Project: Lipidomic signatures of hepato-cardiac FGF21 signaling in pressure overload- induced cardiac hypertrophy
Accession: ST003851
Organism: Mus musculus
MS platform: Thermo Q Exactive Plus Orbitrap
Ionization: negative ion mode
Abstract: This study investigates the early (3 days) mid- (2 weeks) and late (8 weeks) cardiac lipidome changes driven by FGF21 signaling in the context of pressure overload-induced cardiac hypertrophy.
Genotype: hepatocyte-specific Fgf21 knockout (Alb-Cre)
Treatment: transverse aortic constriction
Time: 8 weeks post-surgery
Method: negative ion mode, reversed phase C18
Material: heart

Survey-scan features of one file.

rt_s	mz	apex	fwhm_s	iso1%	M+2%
532	241.010	9.5e4	27	-	-
532	513.019	6.0e4	8	-	-
532	164.996	5.9e4	29	-	-
532	857.613	2.7e5	12	29	-
532	236.930	1.3e5	23	-	-
532	154.973	9.5e4	16	-	-
532	236.995	8.4e4	27	-	-
532	257.005	6.5e4	60	-	-
532	515.052	6.0e4	40	-	-
532	327.181	6.0e4	18	-	-
533	209.003	6.4e4	19	-	-
534	794.571	8.3e4	9	-	-
535	235.000	6.8e4	30	-	-
535	245.895	7.3e4	6	-	-
535	359.846	6.8e4	5	-	-
535	401.006	6.7e4	73	-	-
535	230.988	6.5e4	35	-	-
536	243.899	1.8e5	6	-	-
536	212.910	1.0e5	8	-	-
536	244.897	7.0e4	6	-	-
536	451.039	6.8e4	58	-	-
536	746.615	6.7e4	5	-	-
536	473.005	5.9e4	7	-	-
537	415.022	7.8e4	61	-	-
537	465.018	7.6e4	61	-	-
537	228.905	7.0e4	8	-	-
537	403.022	6.3e4	51	-	-
538	178.857	1.4e5	7	-	-
538	519.027	6.1e4	32	-	-
538	750.545	1.9e5	9	43	-
538	176.858	8.9e4	3	-	-
538	335.014	6.4e4	24	-	-
539	643.041	6.0e4	34	-	-
539	571.041	5.7e4	8	-	-
539	297.244	5.7e4	41	-	-
541	209.849	2.1e5	14	-	-
541	210.848	2.0e5	5	-	-
541	579.028	7.9e4	79	-	-
541	315.008	7.5e4	139	-	-
541	220.984	6.1e4	58	-	-
541	533.042	6.0e4	34	-	-
542	176.858	1.9e5	5	-	-
542	295.001	6.6e4	7	-	-
542	307.002	6.4e4	30	-	-
542	517.031	5.9e4	54	-	-
542	411.010	5.7e4	8	-	-
543	477.038	6.8e4	33	-	-
543	595.023	6.2e4	13	-	-
543	603.048	6.2e4	33	-	-
543	541.031	6.0e4	14	-	-
543	573.037	6.0e4	7	-	-
543	709.648	5.9e4	12	-	-
543	834.528	2.2e5	15	52	-
543	211.849	1.4e5	14	-	-
543	184.858	8.6e4	14	-	-
543	726.646	8.5e4	18	-	-
543	635.054	6.0e4	18	-	-
544	762.546	2.4e5	11	52	-
544	210.848	1.9e5	3	-	-
544	864.470	1.7e5	8	57	-
544	212.845	7.4e4	13	-	-
545	212.849	2.8e5	16	-	-
545	182.861	2.3e5	14	-	-
545	882.461	2.2e5	7	55	-
545	182.856	1.8e5	14	-	-
545	791.620	9.4e4	15	-	-
545	181.856	8.4e4	14	-	-
545	303.233	7.2e4	7	-	-
545	154.991	7.1e4	57	-	-
545	829.536	7.0e4	5	-	-
545	211.846	7.0e4	13	-	-
545	317.006	6.4e4	26	-	-
545	607.041	6.0e4	24	-	-
545	361.014	5.7e4	7	-	-
546	177.859	3.7e5	14	-	-
546	179.859	2.5e5	14	-	-
546	746.616	2.4e5	13	-	-
546	473.283	2.2e5	16	34	-
546	206.850	2.2e5	12	-	-
546	582.530	1.5e5	17	-	-
546	214.846	1.1e5	14	-	-
546	511.040	7.4e4	30	-	-
546	601.031	7.2e4	24	-	-
546	513.019	7.1e4	13	-	-
546	515.015	6.6e4	60	-	-
546	559.041	6.4e4	41	-	-
546	431.016	6.3e4	49	-	-
546	481.333	5.8e4	5	-	-
547	914.471	2.4e5	16	-	-
547	176.858	2.3e5	8	-	-
547	210.848	2.1e5	7	-	-
547	179.856	1.3e5	11	-	-
547	561.037	7.0e4	52	-	-
547	281.006	7.0e4	27	-	-
547	335.014	6.9e4	21	-	-
547	525.056	6.5e4	38	-	-
547	231.005	6.5e4	50	-	-
547	607.023	6.5e4	30	-	-
547	182.986	6.1e4	26	-	-
547	461.025	5.8e4	4	-	-
